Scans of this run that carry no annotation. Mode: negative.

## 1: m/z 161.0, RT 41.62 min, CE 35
86.9|30; 89.0|67; 90.2|31; 92.9|25; 100.9|18
112.9|128; 114.7|31; 116.0|50; 117.1|89; 124.9|436
125.9|23; 131.0|63; 132.9|79; 143.0|104; 144.3|34
160.9|999

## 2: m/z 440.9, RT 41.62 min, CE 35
161.0|98; 162.9|57; 218.9|999; 220.0|227; 220.9|861
286.9|146; 372.7|195; 393.8|52; 394.8|62; 396.0|50
396.8|84

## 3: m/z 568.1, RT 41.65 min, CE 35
207.1|224; 304.1|201; 347.2|60; 348.0|999; 499.9|43
500.8|77; 521.7|42; 522.8|41

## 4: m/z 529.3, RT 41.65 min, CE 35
163.2|40; 178.9|111; 247.1|190; 347.9|57; 409.2|320
410.1|73; 427.1|431; 428.2|153; 460.0|103; 460.8|999
461.8|143; 470.0|227; 470.9|159; 472.8|114; 481.7|145
482.8|88; 483.7|175; 484.7|86

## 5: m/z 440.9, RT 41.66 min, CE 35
161.0|108; 162.9|64; 218.8|999; 219.9|176; 221.0|732
245.2|70; 286.9|116; 288.9|54; 371.5|54; 372.7|209
394.8|66; 395.9|45; 396.8|52

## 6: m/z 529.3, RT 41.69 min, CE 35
163.2|58; 178.9|174; 247.3|268; 248.1|92; 348.0|104
348.9|58; 409.2|324; 410.2|101; 427.1|540; 428.4|89
459.8|145; 460.8|999; 461.7|217; 469.7|118; 470.9|386
471.9|40; 472.8|62; 481.6|190; 482.7|166; 483.8|98
485.9|47

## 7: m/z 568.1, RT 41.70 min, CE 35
207.0|246; 218.8|66; 304.1|219; 347.2|116; 347.9|999
498.8|67; 500.9|119; 521.1|53

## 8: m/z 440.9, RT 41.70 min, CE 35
160.9|163; 162.8|54; 218.9|999; 219.9|129; 220.9|864
245.1|91; 286.8|145; 288.8|46; 305.0|43; 372.8|201
394.8|98; 395.8|54; 396.8|53; 421.9|43

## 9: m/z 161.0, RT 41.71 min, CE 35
59.0|30; 71.1|50; 88.9|132; 100.6|41; 103.0|38
112.9|154; 114.7|34; 116.8|33; 124.9|721; 131.0|59
132.5|87; 141.1|32; 143.0|129; 160.9|999

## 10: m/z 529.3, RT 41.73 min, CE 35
163.1|42; 179.0|358; 189.1|81; 247.2|237; 248.2|99
347.9|126; 409.2|320; 410.2|51; 427.0|682; 428.1|136
460.1|155; 460.8|999; 461.8|199; 468.9|62; 470.0|191
470.8|219; 472.0|101; 472.9|171; 481.8|148; 482.9|78
483.9|117; 484.9|99; 493.2|43; 511.2|55

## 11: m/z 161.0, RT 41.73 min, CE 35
88.8|125; 101.1|72; 113.1|80; 115.0|31; 115.9|29
118.0|24; 124.9|480; 125.9|52; 131.0|136; 143.1|32
160.9|999

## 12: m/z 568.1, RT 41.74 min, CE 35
206.9|198; 218.9|65; 304.1|183; 347.9|999; 498.7|58
500.2|40; 500.8|71; 520.8|47

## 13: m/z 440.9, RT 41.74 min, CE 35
161.0|95; 163.0|73; 218.8|999; 219.8|210; 220.8|802
222.0|52; 245.2|79; 286.9|160; 288.9|65; 371.6|41
372.7|220; 394.8|99; 395.6|58; 396.7|74

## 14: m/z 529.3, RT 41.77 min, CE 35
160.9|131; 179.0|555; 189.1|50; 247.2|281; 248.1|51
265.2|70; 349.0|56; 409.3|257; 425.2|44; 427.1|999
428.2|179; 459.9|97; 460.7|954; 462.0|138; 469.0|50
469.7|59; 470.8|349; 471.8|50; 472.9|97; 481.7|96
482.7|170; 483.9|77; 485.2|111; 509.5|61

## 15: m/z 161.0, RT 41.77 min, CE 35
85.1|35; 96.8|26; 113.0|209; 115.9|106; 116.9|49
124.9|523; 126.0|54; 131.0|190; 143.1|40; 161.0|999

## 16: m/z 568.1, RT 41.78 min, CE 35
207.1|129; 304.2|158; 347.8|999; 498.8|49; 500.9|41
521.8|57; 522.6|48

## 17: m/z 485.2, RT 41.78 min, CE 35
179.0|74; 203.1|309; 220.9|50; 261.2|137; 262.1|46
323.1|49; 348.9|130; 415.9|645; 416.8|710; 418.0|144
427.1|410; 428.1|71; 437.9|999; 439.0|254; 439.9|71
470.4|40

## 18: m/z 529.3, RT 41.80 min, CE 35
161.0|78; 179.0|403; 180.0|46; 189.2|48; 247.1|221
265.2|44; 347.9|64; 409.3|87; 427.0|999; 428.1|130
460.7|913; 461.9|67; 469.8|87; 470.7|169; 472.9|81
481.7|67; 482.8|138; 483.9|65; 484.9|49

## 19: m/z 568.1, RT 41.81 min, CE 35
207.0|160; 304.1|130; 347.9|999; 498.7|45; 500.8|112
521.0|49; 522.7|71

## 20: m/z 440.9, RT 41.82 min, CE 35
160.9|80; 162.9|73; 218.9|999; 219.9|140; 220.9|839
286.9|105; 289.0|86; 371.8|78; 372.8|158; 394.8|49
396.7|51

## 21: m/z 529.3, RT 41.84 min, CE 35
161.2|66; 178.9|653; 189.1|60; 247.2|177; 248.0|57
265.0|53; 347.9|51; 427.1|999; 428.1|220; 460.7|390
461.9|79; 470.8|134; 472.9|87; 481.9|86; 482.7|88
483.5|67

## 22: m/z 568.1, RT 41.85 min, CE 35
207.0|135; 304.1|226; 347.9|999; 500.7|90; 520.6|52
521.8|43; 523.0|72

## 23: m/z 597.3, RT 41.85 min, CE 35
529.2|230; 530.2|51; 551.1|999; 552.1|210

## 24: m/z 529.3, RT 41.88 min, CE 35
160.9|55; 178.9|568; 247.3|170; 265.1|52; 334.4|44
347.9|53; 427.1|999; 428.3|208; 460.1|48; 460.9|390
461.9|122; 470.8|156; 481.7|50; 482.7|108; 483.7|67
484.9|82

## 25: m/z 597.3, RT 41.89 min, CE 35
529.1|303; 530.1|78; 551.1|999; 552.1|243

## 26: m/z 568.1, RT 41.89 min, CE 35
207.1|174; 304.0|162; 347.8|999; 498.7|46; 500.8|84
520.9|67; 521.9|82; 522.9|82

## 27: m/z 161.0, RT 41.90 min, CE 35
70.6|23; 86.9|47; 91.0|23; 98.9|19; 100.8|44
102.9|19; 113.2|65; 115.9|85; 117.0|43; 124.9|484
126.0|21; 129.0|39; 130.9|118; 143.1|138; 161.0|999

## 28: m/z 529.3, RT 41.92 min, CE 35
161.0|92; 178.9|502; 247.2|233; 265.3|53; 348.0|45
350.9|56; 427.1|999; 428.1|155; 459.8|45; 460.8|585
461.8|117; 469.8|80; 470.9|226; 472.9|83; 481.8|48
482.8|86; 483.8|109

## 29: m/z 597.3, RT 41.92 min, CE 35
460.9|51; 529.1|301; 530.2|108; 551.1|999; 552.2|246

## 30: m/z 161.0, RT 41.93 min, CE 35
92.8|31; 113.0|138; 116.1|97; 125.0|653; 126.0|97
131.0|151; 133.0|107; 143.0|239; 160.9|999

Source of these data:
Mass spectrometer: Thermo Scientific LTQ FT
